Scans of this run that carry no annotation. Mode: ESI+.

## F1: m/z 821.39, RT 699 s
tall [> 50 %]: m/z 821.39
medium [15–50 %]: m/z 173.54; 229.37; 313.58; 467.84; 659.18; 804.37
short [≤ 15 %]: m/z 142.26; 160.29; 267.42; 314.59; 468.84; 606.08; 607.08; 660.18; 768.29; 769.30; 803.37

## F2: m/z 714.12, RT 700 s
tall [> 50 %]: m/z 714.12
medium [15–50 %]: m/z 173.54; 511.80
short [≤ 15 %]: m/z 175.86; 179.00; 179.14; 183.05; 207.80; 317.31; 346.78; 406.03; 443.63; 512.80; 714.06; 714.22

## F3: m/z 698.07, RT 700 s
tall [> 50 %]: m/z 698.07
short [≤ 15 %]: m/z 85.80; 121.22; 146.85; 170.18; 173.54; 180.98; 241.87; 313.58; 327.58; 331.61; 347.57; 429.60; 430.60; 509.78; 510.78; 651.40; 664.87

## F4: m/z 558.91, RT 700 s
tall [> 50 %]: m/z 262.38; 558.91
medium [15–50 %]: m/z 173.54
short [≤ 15 %]: m/z 81.05; 83.67; 123.24; 133.22; 173.55; 176.26; 217.31; 218.34; 220.29; 234.36; 263.38; 279.37; 280.37; 478.88; 559.01

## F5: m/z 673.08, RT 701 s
tall [> 50 %]: m/z 313.58
medium [15–50 %]: m/z 239.47; 314.59; 331.61
short [≤ 15 %]: m/z 81.15; 83.17; 85.11; 91.13; 95.18; 97.12; 109.21; 123.24; 127.16; 145.19; 163.22; 240.48; 332.62; 475.80

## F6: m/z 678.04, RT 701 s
tall [> 50 %]: m/z 678.04
short [≤ 15 %]: m/z 173.54; 173.55; 365.47; 481.83; 482.93; 483.94; 484.94; 500.96; 501.97; 515.83; 516.83; 636.48

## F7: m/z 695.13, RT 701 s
tall [> 50 %]: m/z 245.38; 327.58; 497.84
medium [15–50 %]: m/z 227.35; 231.35; 309.55; 465.78; 498.84
short [≤ 15 %]: m/z 95.18; 125.22; 173.54; 189.30; 213.32; 217.41; 228.36; 235.44; 509.78; 695.04

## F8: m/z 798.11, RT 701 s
tall [> 50 %]: m/z 619.09
medium [15–50 %]: m/z 781.30; 798.11
short [≤ 15 %]: m/z 173.54; 173.55; 281.38; 288.48; 306.51; 313.58; 362.59; 367.50; 380.62; 453.62; 539.74; 621.10; 637.11; 798.21; 798.34

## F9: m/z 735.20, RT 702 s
tall [> 50 %]: m/z 572.99
medium [15–50 %]: m/z 173.54; 196.33; 214.36; 313.59; 334.52; 573.99; 735.20
short [≤ 15 %]: m/z 189.30; 197.33; 270.44; 288.47; 314.59; 316.49; 329.16; 365.36; 482.87; 554.96

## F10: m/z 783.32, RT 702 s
tall [> 50 %]: m/z 621.10; 783.32
medium [15–50 %]: m/z 290.50; 622.11
short [≤ 15 %]: m/z 87.04; 291.50; 308.53; 309.53; 313.58; 314.59; 364.61; 382.64; 383.64

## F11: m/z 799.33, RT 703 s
tall [> 50 %]: m/z 619.09; 620.09
medium [15–50 %]: m/z 288.48; 313.58; 781.30; 782.31; 799.33
short [≤ 15 %]: m/z 173.54; 289.49; 306.51; 307.51; 314.59; 362.59; 380.62; 381.62; 637.12; 638.12

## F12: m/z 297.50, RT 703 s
tall [> 50 %]: m/z 111.15; 219.39
medium [15–50 %]: m/z 67.12; 79.13; 81.15; 125.22; 181.30; 201.36; 247.41; 256.52; 265.44; 279.51
short [≤ 15 %]: m/z 57.13; 95.18; 121.22; 146.85; 153.28; 154.89

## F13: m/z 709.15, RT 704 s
tall [> 50 %]: m/z 259.41; 309.55; 493.85
medium [15–50 %]: m/z 173.54; 203.33; 310.56; 494.85
short [≤ 15 %]: m/z 81.15; 95.18; 109.21; 125.22; 173.55; 189.30; 217.41; 227.35; 235.44; 260.42; 709.10

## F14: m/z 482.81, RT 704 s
tall [> 50 %]: m/z 285.52
medium [15–50 %]: m/z 211.41; 286.53; 303.55
short [≤ 15 %]: m/z 71.16; 81.15; 85.11; 89.15; 95.18; 97.20; 109.21; 123.24; 133.22; 173.54; 229.44; 283.46; 304.56; 482.88

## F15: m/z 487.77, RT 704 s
tall [> 50 %]: m/z 487.77
short [≤ 15 %]: m/z 73.12; 75.13; 95.18; 96.11; 109.92; 124.77; 137.23; 173.54; 173.55; 179.71; 183.28; 377.53; 487.84

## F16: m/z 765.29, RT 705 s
tall [> 50 %]: m/z 173.54; 765.29
medium [15–50 %]: m/z 497.69; 509.78; 603.08; 604.08
short [≤ 15 %]: m/z 172.06; 173.53; 173.55; 202.36; 207.36; 244.43; 282.24; 290.50; 296.82; 309.55; 311.57; 492.18

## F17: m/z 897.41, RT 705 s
tall [> 50 %]: m/z 311.57; 537.91; 538.92
medium [15–50 %]: m/z 245.38; 301.46; 312.57
short [≤ 15 %]: m/z 121.22; 135.25; 139.25; 145.24; 163.27; 173.54; 173.55; 185.30; 227.35; 237.46; 246.39; 302.47

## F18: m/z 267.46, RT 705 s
tall [> 50 %]: m/z 249.43; 267.46
medium [15–50 %]: m/z 55.11; 57.13; 67.12; 81.15; 93.16; 95.18; 107.19; 109.17; 123.20; 173.54; 226.42
short [≤ 15 %]: m/z 69.14; 99.18; 105.17; 178.88; 232.75

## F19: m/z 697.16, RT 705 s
tall [> 50 %]: m/z 534.95; 697.16
medium [15–50 %]: m/z 173.55; 204.34; 296.48; 313.58; 535.95
short [≤ 15 %]: m/z 173.54; 205.34; 222.37; 245.38; 278.45; 297.48; 311.57; 314.59; 481.83; 509.78; 516.92

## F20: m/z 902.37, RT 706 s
tall [> 50 %]: m/z 902.37
medium [15–50 %]: m/z 173.54; 173.55; 313.58; 658.00; 659.00
short [≤ 15 %]: m/z 137.07; 158.12; 177.70; 188.62; 199.33; 204.05; 209.57; 307.46; 647.90; 794.15; 874.34; 893.75

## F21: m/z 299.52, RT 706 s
tall [> 50 %]: m/z 249.43; 267.46
short [≤ 15 %]: m/z 57.13; 71.16; 81.15; 85.15; 95.18; 99.18; 121.22; 123.20; 137.23; 141.23; 151.26; 155.06; 173.54; 257.87; 268.46; 281.49

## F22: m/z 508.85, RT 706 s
tall [> 50 %]: m/z 237.46; 311.57; 329.59
medium [15–50 %]: m/z 121.22; 135.25; 219.43; 238.46; 255.48; 312.57; 330.60
short [≤ 15 %]: m/z 81.15; 85.11; 95.18; 97.20; 123.24; 137.27; 173.54; 473.78

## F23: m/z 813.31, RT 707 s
tall [> 50 %]: m/z 217.36; 311.57; 453.81
medium [15–50 %]: m/z 173.54; 312.57; 454.81
short [≤ 15 %]: m/z 97.20; 107.19; 121.22; 125.22; 218.36; 219.43; 237.46; 313.58; 379.70; 471.83; 598.01; 599.01

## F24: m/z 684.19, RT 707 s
tall [> 50 %]: m/z 137.18; 684.19
medium [15–50 %]: m/z 415.72
short [≤ 15 %]: m/z 88.18; 95.11; 138.19; 163.79; 173.53; 173.54; 185.30; 234.59; 359.54; 405.65; 416.72; 429.52; 449.42; 596.73; 684.08

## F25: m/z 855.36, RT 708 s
tall [> 50 %]: m/z 173.54; 311.57; 495.86; 496.86
medium [15–50 %]: m/z 173.55; 259.41; 312.57; 313.58
short [≤ 15 %]: m/z 139.25; 167.27; 260.42; 266.71; 303.13; 586.87; 659.77; 767.92; 827.64; 855.42

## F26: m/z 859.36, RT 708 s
tall [> 50 %]: m/z 173.54; 313.58
medium [15–50 %]: m/z 173.53; 261.39; 314.59; 499.86; 500.86; 501.87
short [≤ 15 %]: m/z 95.18; 123.20; 151.22; 243.36; 315.59; 328.79; 478.94; 485.70; 558.50; 635.10

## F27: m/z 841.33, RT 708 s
tall [> 50 %]: m/z 227.35; 245.38; 311.57; 481.83; 482.83
medium [15–50 %]: m/z 189.30; 312.57
short [≤ 15 %]: m/z 97.20; 125.22; 135.25; 171.27; 190.30; 228.36; 237.46; 246.39; 313.58; 499.86; 500.86

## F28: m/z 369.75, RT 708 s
tall [> 50 %]: m/z 324.65; 369.75
medium [15–50 %]: m/z 325.65; 328.41
short [≤ 15 %]: m/z 86.18; 173.54; 233.27; 234.27; 327.40; 329.41

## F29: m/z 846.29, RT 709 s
tall [> 50 %]: m/z 846.29
medium [15–50 %]: m/z 658.00
short [≤ 15 %]: m/z 94.03; 94.03; 94.14; 94.15; 173.54; 313.58; 405.54; 429.60; 495.78; 496.79; 591.81; 592.82; 659.00; 684.08; 685.08; 846.46

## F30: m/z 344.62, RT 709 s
tall [> 50 %]: m/z 344.67
medium [15–50 %]: m/z 125.22; 203.33
short [≤ 15 %]: m/z 71.16; 83.17; 95.18; 97.20; 99.18; 107.19; 135.21; 151.26; 153.24; 157.28; 173.54; 277.49; 291.52; 309.55; 327.40

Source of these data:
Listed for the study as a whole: Synechococcus, environmental samples
Acquired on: Orbitrap ID-X
Preparation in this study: Solid-phase extraction (PPL) of marine DOM and algal extracts; LC-MS/MS on Orbitrap ID-X, positive mode, data-dependent MS2.
Extract: PPL solid-phase extraction
Material: algal extract
Method: Orbitrap ID-X, positive mode, MS2
Title: DOM Interlab-LCMS 2021 - lab13
Keywords: DOM, Interlab study
Accession: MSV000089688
